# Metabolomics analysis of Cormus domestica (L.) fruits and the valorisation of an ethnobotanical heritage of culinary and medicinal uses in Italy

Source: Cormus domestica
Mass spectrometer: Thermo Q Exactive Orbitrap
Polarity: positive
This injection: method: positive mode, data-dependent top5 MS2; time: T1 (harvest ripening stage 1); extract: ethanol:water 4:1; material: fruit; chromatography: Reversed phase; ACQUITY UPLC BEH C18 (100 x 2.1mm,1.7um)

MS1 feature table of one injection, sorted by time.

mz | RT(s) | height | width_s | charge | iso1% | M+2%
203.1389 | 75 | 1.5e6 | 16 | - | - | -
202.1072 | 77 | 1.4e6 | 18 | - | - | -
169.0468 | 79 | 3.2e6 | 12 | 1 | 7 | -
189.1232 | 79 | 1.6e6 | 17 | - | - | -
215.0884 | 81 | 6.0e5 | 13 | - | - | -
120.9807 | 82 | 1.6e6 | 9 | - | - | -
221.0246 | 83 | 7.4e5 | 9 | - | - | -
173.0781 | 84 | 1.7e6 | 19 | - | - | -
196.1542 | 84 | 6.0e5 | 19 | - | - | -
279.9875 | 85 | 8.8e5 | 105 | - | - | -
273.0579 | 85 | 6.2e5 | 18 | - | - | -
263.0760 | 85 | 6.0e5 | 14 | - | - | -
144.0476 | 85 | 5.5e5 | 10 | - | - | -
159.1127 | 86 | 8.7e5 | 20 | - | - | -
181.0946 | 87 | 8.4e5 | 19 | - | - | -
102.9702 | 89 | 3.5e6 | 47 | - | - | -
118.9425 | 89 | 9.0e5 | 119 | - | - | -
148.9757 | 90 | 9.1e5 | 58 | - | - | -
153.0546 | 91 | 6.6e5 | 31 | - | - | -
206.0446 | 92 | 1.9e6 | 117 | - | - | -
139.0388 | 92 | 1.9e6 | 26 | - | - | -
255.2317 | 92 | 1.1e6 | 160 | - | - | -
283.2631 | 92 | 1.0e6 | 144 | - | - | -
271.2630 | 92 | 7.3e5 | 130 | - | - | -
164.0341 | 92 | 5.7e5 | 108 | - | - | -
257.2473 | 92 | 5.6e5 | 125 | - | - | -
323.0736 | 93 | 9.0e5 | 9 | - | - | -
247.0577 | 93 | 8.1e5 | 14 | - | - | -
120.9807 | 93 | 1.8e6 | 14 | - | - | -
187.0079 | 93 | 1.0e6 | 130 | - | - | -
254.1597 | 93 | 8.4e5 | 15 | - | - | -
411.1471 | 93 | 5.6e5 | 14 | - | - | -
144.9974 | 96 | 1.3e6 | 116 | - | - | -
538.1271 | 96 | 7.8e5 | 10 | 1 | 22 | -
201.1095 | 99 | 1.5e6 | 9 | - | - | -
150.9687 | 100 | 2.9e6 | 130 | - | - | -
232.1178 | 101 | 6.9e5 | 22 | - | - | -
141.9585 | 102 | 4.2e6 | 133 | - | - | -
161.9694 | 102 | 1.4e6 | 125 | - | - | -
261.0944 | 102 | 1.1e6 | 17 | - | - | -
303.1050 | 102 | 7.2e5 | 6 | - | - | -
167.0129 | 102 | 5.6e5 | 130 | - | - | -
262.1648 | 103 | 6.9e5 | 14 | - | - | -
239.0888 | 103 | 5.4e5 | 14 | - | - | -
120.9807 | 105 | 1.9e6 | 6 | - | - | -
244.2018 | 105 | 1.6e6 | 10 | 1 | 15 | -
245.1358 | 105 | 1.1e6 | 23 | - | - | -
171.0987 | 105 | 6.4e5 | 14 | - | - | -
148.9757 | 106 | 9.1e5 | 7 | - | - | -
113.9636 | 107 | 1.6e6 | 123 | - | - | -
167.9633 | 107 | 8.5e5 | 124 | - | - | -
221.0420 | 108 | 4.4e6 | 3 | - | - | -
121.9661 | 108 | 2.3e6 | 38 | - | - | -
158.9630 | 108 | 2.0e6 | 122 | - | - | -
287.9900 | 108 | 1.9e6 | 3 | - | - | -
288.9894 | 108 | 1.8e6 | 13 | - | - | -
104.1069 | 108 | 1.5e6 | 3 | - | - | -
144.9821 | 108 | 1.4e6 | 33 | - | - | -
383.1158 | 108 | 1.4e6 | 20 | - | - | -
290.0758 | 108 | 1.3e6 | 3 | - | - | -
160.9598 | 108 | 1.2e6 | 125 | - | - | -
123.9643 | 108 | 9.7e5 | 49 | - | - | -
291.0837 | 108 | 9.1e5 | 3 | - | - | -
290.9863 | 108 | 8.8e5 | 8 | - | - | -
289.9876 | 108 | 8.7e5 | 3 | - | - | -
282.9957 | 108 | 8.3e5 | 74 | - | - | -
112.9657 | 108 | 8.0e5 | 107 | - | - | -
422.0478 | 108 | 7.8e5 | 4 | - | - | -
146.9802 | 108 | 7.3e5 | 13 | - | - | -
298.0620 | 108 | 6.9e5 | 4 | - | - | -
201.0518 | 108 | 6.5e5 | 4 | - | - | -
292.9851 | 108 | 6.4e5 | 9 | - | - | -
141.0545 | 109 | 1.0e6 | 73 | - | - | -
136.9531 | 111 | 8.7e5 | 112 | - | - | -
183.0627 | 112 | 6.1e6 | 12 | 1 | 8 | -
125.0596 | 113 | 1.9e6 | 13 | - | - | -
143.0702 | 113 | 8.9e5 | 15 | - | - | -
161.0807 | 113 | 7.2e5 | 12 | - | - | -
136.1120 | 114 | 3.2e6 | 16 | 1 | 12 | -
103.0541 | 114 | 6.2e5 | 11 | - | - | -
199.0573 | 115 | 5.3e5 | 17 | - | - | -
182.0289 | 116 | 8.2e5 | 122 | - | - | -
127.0752 | 118 | 5.7e5 | 36 | - | - | -
329.1206 | 119 | 1.1e6 | 16 | 1 | 15 | -
225.0731 | 120 | 1.1e6 | 13 | - | - | -
220.1178 | 121 | 5.3e5 | 14 | - | - | -
116.9718 | 122 | 9.2e5 | 126 | - | - | -
153.0545 | 122 | 5.5e5 | 5 | - | - | -
149.0024 | 127 | 2.1e6 | 334 | - | - | -
149.9609 | 128 | 3.1e6 | 118 | - | - | -
172.9923 | 128 | 1.3e6 | 116 | - | - | -
163.9649 | 128 | 5.5e5 | 124 | - | - | -
159.0130 | 129 | 3.2e6 | 123 | - | - | -
155.0338 | 129 | 1.4e6 | 19 | - | - | -
177.9558 | 129 | 9.2e5 | 116 | - | - | -
139.0180 | 129 | 8.2e5 | 125 | - | - | -
328.1390 | 129 | 5.6e5 | 15 | - | - | -
339.0686 | 130 | 9.9e5 | 9 | - | - | -
152.0705 | 130 | 7.8e5 | 11 | - | - | -
334.1131 | 131 | 7.6e5 | 9 | - | - | -
167.9714 | 131 | 8.4e5 | 112 | - | - | -
122.9738 | 131 | 7.6e5 | 123 | - | - | -
102.9702 | 132 | 4.0e6 | 58 | - | - | -
134.0599 | 132 | 3.3e6 | 9 | - | - | -
174.0524 | 132 | 2.5e6 | 9 | - | - | -
120.9807 | 132 | 2.1e6 | 49 | - | - | -
106.0651 | 132 | 9.8e5 | 9 | - | - | -
127.0752 | 132 | 6.4e5 | 20 | - | - | -
90.9476 | 132 | 6.1e5 | 116 | - | - | -
153.0545 | 132 | 5.4e5 | 19 | - | - | -
111.0232 | 133 | 1.6e6 | 124 | - | - | -
121.0075 | 134 | 1.1e6 | 126 | - | - | -
289.1257 | 134 | 1.0e6 | 22 | - | - | -
148.9757 | 136 | 1.1e6 | 32 | - | - | -
216.1229 | 138 | 5.4e5 | 15 | - | - | -
311.0736 | 139 | 1.5e6 | 10 | 1 | 15 | -
116.9858 | 140 | 4.4e6 | 99 | - | - | -
215.0886 | 140 | 1.3e6 | 15 | - | - | -
130.9651 | 141 | 8.9e5 | 119 | - | - | -
183.0624 | 141 | 6.7e5 | 15 | - | - | -
197.0780 | 144 | 6.3e5 | 15 | - | - | -
191.0387 | 145 | 1.0e6 | 12 | - | - | -
127.0752 | 145 | 6.0e5 | 9 | - | - | -
153.0544 | 145 | 5.8e5 | 8 | - | - | -
219.0264 | 146 | 4.4e6 | 3 | - | - | -
221.0420 | 146 | 1.5e6 | 3 | - | - | -
201.0158 | 146 | 1.2e6 | 11 | - | - | -
139.9528 | 146 | 8.3e5 | 33 | - | - | -
157.9633 | 146 | 6.9e5 | 6 | - | - | -
287.9900 | 146 | 6.4e5 | 5 | - | - | -
365.1052 | 146 | 6.0e5 | 11 | - | - | -
148.9531 | 146 | 5.6e5 | 106 | - | - | -
247.0124 | 147 | 2.9e6 | 11 | 1 | 8 | -
339.1049 | 148 | 5.1e6 | 6 | 1 | 19 | -
137.0596 | 148 | 3.5e6 | 8 | 1 | 8 | -
261.9770 | 148 | 2.3e6 | 12 | - | - | -
89.0232 | 148 | 2.1e6 | 11 | - | - | -
262.9850 | 148 | 2.0e6 | 11 | - | - | -
207.0238 | 148 | 1.6e6 | 11 | - | - | -
182.0335 | 148 | 1.5e6 | 9 | 2 | 14 | -
270.9788 | 148 | 1.1e6 | 11 | - | - | -
231.0348 | 148 | 9.2e5 | 12 | - | - | -
264.9851 | 148 | 8.2e5 | 12 | - | - | -
71.0126 | 148 | 7.9e5 | 11 | - | - | -
245.0994 | 148 | 7.8e5 | 8 | - | - | -
334.1495 | 148 | 7.3e5 | 6 | - | - | -
378.0242 | 148 | 6.6e5 | 9 | - | - | -
355.0794 | 148 | 6.0e5 | 6 | - | - | -
208.1178 | 148 | 5.4e5 | 11 | - | - | -
272.9758 | 148 | 6.2e5 | 11 | - | - | -
269.9794 | 148 | 5.4e5 | 11 | - | - | -
118.0578 | 149 | 1.1e6 | 13 | - | - | -
185.0343 | 149 | 6.2e5 | 9 | - | - | -
271.0290 | 149 | 5.8e5 | 11 | - | - | -
99.0076 | 149 | 5.7e5 | 10 | - | - | -
233.0235 | 150 | 8.6e5 | 11 | - | - | -
185.0512 | 150 | 5.3e5 | 6 | - | - | -
323.0736 | 151 | 8.0e5 | 15 | - | - | -
116.9858 | 152 | 5.3e6 | 12 | - | - | -
183.0986 | 152 | 9.3e5 | 11 | - | - | -
371.0738 | 152 | 6.9e5 | 11 | - | - | -
171.0652 | 153 | 2.2e6 | 7 | 1 | 9 | -
146.0599 | 153 | 1.8e6 | 8 | - | - | -
392.0951 | 154 | 6.7e5 | 8 | - | - | -
203.1390 | 155 | 1.1e6 | 8 | - | - | -
102.9702 | 156 | 3.2e6 | 5 | - | - | -
219.0265 | 157 | 3.3e6 | 3 | - | - | -
140.0681 | 157 | 2.3e6 | 109 | - | - | -
178.1225 | 157 | 1.5e6 | 19 | 1 | 11 | -
221.0421 | 157 | 1.0e6 | 5 | - | - | -
367.1499 | 157 | 9.3e5 | 6 | - | - | -
347.1312 | 157 | 8.1e5 | 7 | - | - | -
383.1159 | 157 | 8.1e5 | 5 | - | - | -
116.9858 | 157 | 5.5e6 | 5 | 1 | 2 | -
222.1487 | 157 | 2.3e6 | 6 | 1 | 13 | -
127.0752 | 158 | 7.4e5 | 14 | - | - | -
191.9718 | 158 | 7.1e5 | 221 | - | - | -
157.0833 | 159 | 1.6e6 | 10 | - | - | -
242.0997 | 160 | 3.1e6 | 12 | 1 | 11 | -
169.0495 | 160 | 3.0e6 | 8 | 1 | 8 | -
348.1287 | 160 | 1.7e6 | 6 | 1 | 16 | -
116.9858 | 161 | 5.9e6 | 19 | - | - | -
223.1076 | 161 | 6.3e5 | 10 | - | - | -
104.9633 | 162 | 2.2e6 | 130 | - | - | -
359.1311 | 163 | 1.9e6 | 4 | - | - | -
181.9870 | 163 | 1.6e6 | 124 | - | - | -
139.0753 | 163 | 1.1e6 | 17 | - | - | -
354.1758 | 163 | 6.5e5 | 4 | - | - | -
111.0440 | 164 | 6.5e6 | 11 | 1 | 6 | -
182.0786 | 164 | 9.2e5 | 6 | - | - | -
206.0335 | 164 | 5.4e5 | 6 | - | - | -
323.1101 | 165 | 2.6e6 | 4 | 1 | 16 | -
339.0841 | 165 | 6.5e5 | 4 | - | - | -
261.1444 | 165 | 6.1e5 | 7 | - | - | -
211.0939 | 166 | 1.5e6 | 10 | - | - | -
231.0837 | 166 | 1.3e6 | 6 | - | - | -
515.1368 | 166 | 5.6e5 | 4 | - | - | -
347.0949 | 167 | 2.0e6 | 4 | - | - | -
303.1050 | 167 | 1.2e6 | 4 | - | - | -
336.1053 | 167 | 7.6e5 | 8 | - | - | -
287.0599 | 167 | 5.8e5 | 15 | - | - | -
111.0803 | 168 | 1.2e6 | 12 | - | - | -
226.5466 | 168 | 1.1e6 | 13 | - | - | -
171.1016 | 168 | 7.4e5 | 10 | - | - | -
134.0599 | 168 | 5.3e5 | 10 | - | - | -
455.0267 | 169 | 2.0e6 | 13 | 1 | 22 | 29
454.0189 | 169 | 2.0e6 | 13 | - | - | -
206.1386 | 169 | 9.5e5 | 5 | - | - | -
234.1698 | 169 | 9.3e5 | 9 | - | - | -
222.1123 | 169 | 9.0e5 | 14 | - | - | -
423.0767 | 169 | 7.8e5 | 13 | 1 | 40 | -
123.0997 | 169 | 5.4e5 | 40 | - | - | -
217.1044 | 169 | 2.9e6 | 12 | 1 | 8 | -
195.1227 | 169 | 1.7e6 | 13 | - | - | -
240.1804 | 169 | 9.0e5 | 12 | - | - | -
372.1288 | 170 | 6.7e6 | 10 | 1 | 16 | -
179.0337 | 170 | 4.2e6 | 11 | 1 | 9 | -
193.0706 | 170 | 3.8e6 | 11 | - | - | -
391.0423 | 170 | 1.3e6 | 7 | - | - | -
157.0495 | 170 | 1.2e6 | 15 | - | - | -
175.0600 | 170 | 1.1e6 | 18 | - | - | -
762.1086 | 170 | 5.8e5 | 11 | 1 | 66 | -
138.0913 | 171 | 8.7e5 | 10 | - | - | -
163.0499 | 171 | 7.1e5 | 11 | - | - | -
374.0756 | 172 | 2.6e6 | 11 | - | - | -
194.1175 | 172 | 2.5e6 | 29 | - | - | -
136.1120 | 172 | 2.3e6 | 13 | 1 | 9 | -
431.0447 | 172 | 7.6e5 | 14 | - | - | -
346.1857 | 172 | 5.8e5 | 7 | - | - | -
318.1548 | 173 | 2.6e6 | 6 | 1 | 15 | -
345.1303 | 173 | 1.2e6 | 6 | - | - | -
425.0642 | 173 | 6.0e5 | 11 | - | - | -
127.0751 | 173 | 5.7e5 | 10 | - | - | -
183.0989 | 173 | 4.2e6 | 8 | 1 | 7 | -
143.1066 | 173 | 2.5e6 | 8 | 1 | 10 | -
161.1171 | 173 | 2.0e6 | 8 | - | - | -
206.1750 | 173 | 1.2e6 | 8 | - | - | -
163.0291 | 173 | 1.1e6 | 10 | - | - | -
233.5546 | 173 | 8.4e5 | 12 | - | - | -
232.1541 | 173 | 6.6e5 | 8 | - | - | -
125.0960 | 174 | 9.8e5 | 10 | - | - | -
243.0475 | 174 | 8.2e5 | 10 | - | - | -
107.0854 | 174 | 8.0e5 | 8 | - | - | -
217.5413 | 174 | 6.6e5 | 15 | - | - | -
384.1141 | 174 | 5.3e5 | 6 | - | - | -
371.0972 | 175 | 4.2e6 | 11 | 1 | 18 | -
551.1231 | 175 | 2.0e6 | 11 | 2 | 57 | -
117.0334 | 175 | 1.8e6 | 10 | - | - | -
145.0282 | 175 | 1.5e6 | 10 | - | - | -
107.0491 | 175 | 1.2e6 | 11 | - | - | -
463.0210 | 175 | 1.1e6 | 13 | 1 | 35 | 62
557.1478 | 175 | 1.0e6 | 12 | - | - | -
151.0388 | 175 | 1.0e6 | 11 | - | - | -
374.5771 | 175 | 9.9e5 | 11 | - | - | -
462.0217 | 175 | 9.4e5 | 8 | - | - | -
289.0707 | 175 | 6.7e5 | 13 | - | - | -
517.1345 | 175 | 5.4e5 | 4 | - | - | -
238.1072 | 176 | 2.4e6 | 5 | - | - | -
729.1638 | 176 | 2.3e6 | 11 | 1 | 46 | -
216.1229 | 176 | 2.2e6 | 8 | - | - | -
385.1128 | 176 | 1.6e6 | 11 | - | - | -
728.1709 | 176 | 1.6e6 | 10 | 2 | 81 | -
726.2239 | 176 | 1.5e6 | 10 | 1 | 40 | -
89.0382 | 176 | 1.4e6 | 10 | - | - | -
373.1131 | 176 | 1.4e6 | 10 | 1 | 16 | -
226.1283 | 176 | 1.3e6 | 12 | - | - | -
325.0920 | 176 | 9.3e5 | 11 | - | - | -
177.0544 | 176 | 8.4e5 | 11 | - | - | -
88.7743 | 176 | 7.2e5 | 10 | - | - | -
515.1183 | 176 | 6.7e5 | 4 | - | - | -
497.1076 | 176 | 6.0e5 | 3 | - | - | -
326.1805 | 176 | 5.9e5 | 5 | - | - | -
707.1813 | 176 | 5.8e5 | 9 | - | - | -
279.1335 | 176 | 5.4e5 | 5 | - | - | -
219.0264 | 177 | 2.8e6 | 5 | - | - | -
168.0654 | 177 | 1.5e6 | 6 | - | - | -
120.9805 | 177 | 7.0e5 | 5 | - | - | -
104.1069 | 177 | 5.9e5 | 7 | - | - | -
117.0545 | 177 | 4.9e6 | 69 | - | - | -
303.1050 | 177 | 2.0e6 | 7 | 1 | 14 | -
334.1496 | 177 | 1.6e6 | 8 | 1 | 18 | -
439.0547 | 177 | 1.4e6 | 14 | - | - | -
234.1333 | 177 | 6.6e5 | 4 | - | - | -
298.1499 | 177 | 5.4e5 | 6 | - | - | -
339.1048 | 178 | 2.5e6 | 4 | - | - | -
369.1153 | 178 | 1.7e6 | 6 | - | - | -
211.0574 | 178 | 1.5e6 | 8 | - | - | -
171.0621 | 178 | 1.1e6 | 6 | - | - | -
361.1104 | 178 | 1.1e6 | 3 | - | - | -
498.1578 | 178 | 7.9e5 | 4 | - | - | -
499.1437 | 178 | 6.7e5 | 18 | - | - | -
421.1675 | 178 | 6.4e5 | 4 | - | - | -
236.0528 | 178 | 6.2e5 | 8 | - | - | -
157.0833 | 179 | 4.0e6 | 8 | 1 | 6 | -
353.0636 | 179 | 6.3e5 | 4 | - | - | -
169.0488 | 179 | 5.8e5 | 18 | - | - | -
337.0902 | 180 | 3.1e6 | 9 | 1 | 15 | -
332.1338 | 180 | 2.3e6 | 9 | 1 | 16 | -
115.0389 | 181 | 3.0e6 | 63 | - | - | -
120.9807 | 181 | 1.2e6 | 41 | - | - | -
167.0693 | 181 | 6.0e5 | 17 | - | - | -
143.0338 | 181 | 2.2e6 | 42 | - | - | -
280.1630 | 181 | 1.2e6 | 5 | - | - | -
180.1017 | 181 | 1.1e6 | 10 | - | - | -
214.0708 | 181 | 1.0e6 | 11 | - | - | -
258.1810 | 181 | 8.4e5 | 11 | - | - | -
539.1369 | 181 | 7.4e5 | 13 | 1 | 23 | -
169.0857 | 181 | 5.3e5 | 33 | - | - | -
153.0520 | 182 | 6.8e6 | 6 | 1 | 7 | -
113.0596 | 182 | 6.8e6 | 6 | 1 | 7 | -
131.0701 | 182 | 1.1e6 | 7 | - | - | -
119.0188 | 183 | 1.9e6 | 126 | - | - | -
222.1486 | 184 | 2.1e6 | 5 | - | - | -
209.0893 | 185 | 1.2e6 | 7 | - | - | -
660.1703 | 185 | 5.8e5 | 2 | - | - | -
183.0986 | 186 | 3.9e6 | 7 | 1 | 7 | -
143.1065 | 186 | 9.6e5 | 12 | - | - | -
224.1279 | 186 | 1.1e6 | 7 | - | - | -
204.1593 | 186 | 9.0e5 | 6 | - | - | -
167.0704 | 186 | 8.9e5 | 6 | - | - | -
141.0909 | 187 | 6.3e6 | 6 | 1 | 8 | -
280.9954 | 187 | 9.2e5 | 58 | - | - | -
325.0917 | 188 | 5.3e6 | 7 | 1 | 18 | -
223.0939 | 188 | 4.8e6 | 6 | 1 | 11 | -
365.0841 | 188 | 3.5e6 | 14 | 1 | 18 | -
246.1699 | 188 | 3.4e6 | 6 | 1 | 12 | -
253.1521 | 188 | 3.1e6 | 7 | 1 | 11 | -
123.0803 | 188 | 2.0e6 | 8 | - | - | -
183.1019 | 188 | 1.9e6 | 3 | - | - | -
272.1968 | 188 | 1.4e6 | 4 | - | - | -
169.0496 | 188 | 1.2e6 | 7 | - | - | -
367.1498 | 189 | 2.3e6 | 6 | 1 | 20 | -
231.1702 | 189 | 2.0e6 | 8 | 1 | 10 | -
125.0596 | 189 | 1.6e6 | 7 | - | - | -
545.1476 | 189 | 7.8e5 | 4 | - | - | -
204.1230 | 190 | 4.4e6 | 6 | 1 | 9 | -
109.0647 | 190 | 2.7e6 | 6 | 1 | 8 | -
187.0966 | 190 | 1.5e6 | 6 | - | - | -
232.1542 | 190 | 4.1e6 | 6 | 1 | 13 | -
227.0789 | 190 | 2.8e6 | 6 | 1 | 12 | -
179.0675 | 190 | 2.8e6 | 6 | - | - | -
146.0599 | 190 | 2.1e6 | 6 | - | - | -
159.0915 | 190 | 1.4e6 | 6 | - | - | -
118.0650 | 190 | 1.2e6 | 6 | - | - | -
127.0752 | 190 | 1.1e6 | 16 | - | - | -
144.0806 | 190 | 1.1e6 | 6 | - | - | -
225.0521 | 190 | 1.1e6 | 6 | - | - | -
97.0647 | 190 | 1.0e6 | 6 | - | - | -
168.0654 | 190 | 1.0e6 | 6 | - | - | -
132.0806 | 190 | 9.7e5 | 6 | - | - | -
202.1436 | 190 | 6.8e5 | 6 | - | - | -
130.0648 | 190 | 6.5e5 | 6 | - | - | -
206.0944 | 190 | 6.4e5 | 5 | - | - | -
157.0859 | 190 | 5.6e5 | 7 | - | - | -
102.9701 | 191 | 2.6e6 | 9 | - | - | -
226.1912 | 191 | 1.8e6 | 7 | - | - | -
130.9651 | 191 | 8.7e5 | 74 | - | - | -
102.0913 | 192 | 4.9e6 | 5 | 1 | 6 | -
243.0474 | 193 | 1.9e6 | 6 | - | - | -
157.0495 | 193 | 1.0e6 | 6 | - | - | -
256.1154 | 193 | 5.4e5 | 6 | - | - | -
139.0745 | 194 | 7.1e5 | 19 | - | - | -
117.0909 | 194 | 6.3e5 | 6 | - | - | -
309.0943 | 194 | 1.1e6 | 6 | - | - | -
383.0946 | 195 | 1.9e6 | 7 | 1 | 15 | -
199.0603 | 195 | 7.4e5 | 6 | - | - | -
167.0311 | 195 | 6.2e5 | 44 | - | - | -
378.1392 | 195 | 5.4e5 | 6 | - | - | -
140.0681 | 196 | 2.1e6 | 38 | - | - | -
165.0545 | 196 | 2.0e6 | 6 | - | - | -
147.0439 | 196 | 1.2e6 | 6 | - | - | -
511.1420 | 196 | 8.9e5 | 5 | - | - | -
506.1867 | 196 | 6.2e5 | 3 | - | - | -
157.0833 | 197 | 5.0e6 | 6 | 1 | 7 | -
83.0854 | 197 | 2.3e6 | 6 | - | - | -
101.0960 | 197 | 1.2e6 | 6 | - | - | -
135.1014 | 198 | 1.5e6 | 6 | - | - | -
220.1694 | 198 | 5.8e5 | 5 | - | - | -
119.1066 | 198 | 5.6e5 | 5 | - | - | -
173.0287 | 198 | 4.0e6 | 200 | - | - | -
97.0647 | 198 | 9.7e5 | 6 | - | - | -
237.0732 | 198 | 5.5e5 | 9 | - | - | -
133.0646 | 199 | 2.4e6 | 6 | - | - | -
115.0753 | 199 | 2.1e6 | 6 | - | - | -
220.1542 | 199 | 1.6e6 | 6 | - | - | -
241.1044 | 199 | 1.2e6 | 11 | - | - | -
123.0415 | 199 | 8.5e5 | 6 | - | - | -
213.0521 | 199 | 8.0e5 | 5 | - | - | -
335.1100 | 199 | 7.9e5 | 6 | - | - | -
237.1231 | 199 | 5.6e5 | 4 | - | - | -
236.1643 | 200 | 4.5e6 | 6 | 1 | 13 | -
157.0859 | 200 | 2.0e6 | 4 | - | - | -
208.1330 | 200 | 8.6e5 | 6 | - | - | -
247.0853 | 200 | 8.0e5 | 8 | - | - | -
139.0752 | 200 | 7.5e5 | 21 | - | - | -
163.1327 | 201 | 6.7e6 | 7 | 1 | 9 | -
471.1471 | 201 | 1.1e6 | 6 | - | - | -
208.1905 | 202 | 7.1e5 | 8 | - | - | -
231.1701 | 203 | 2.9e6 | 5 | - | - | -
229.1045 | 203 | 1.4e6 | 6 | - | - | -
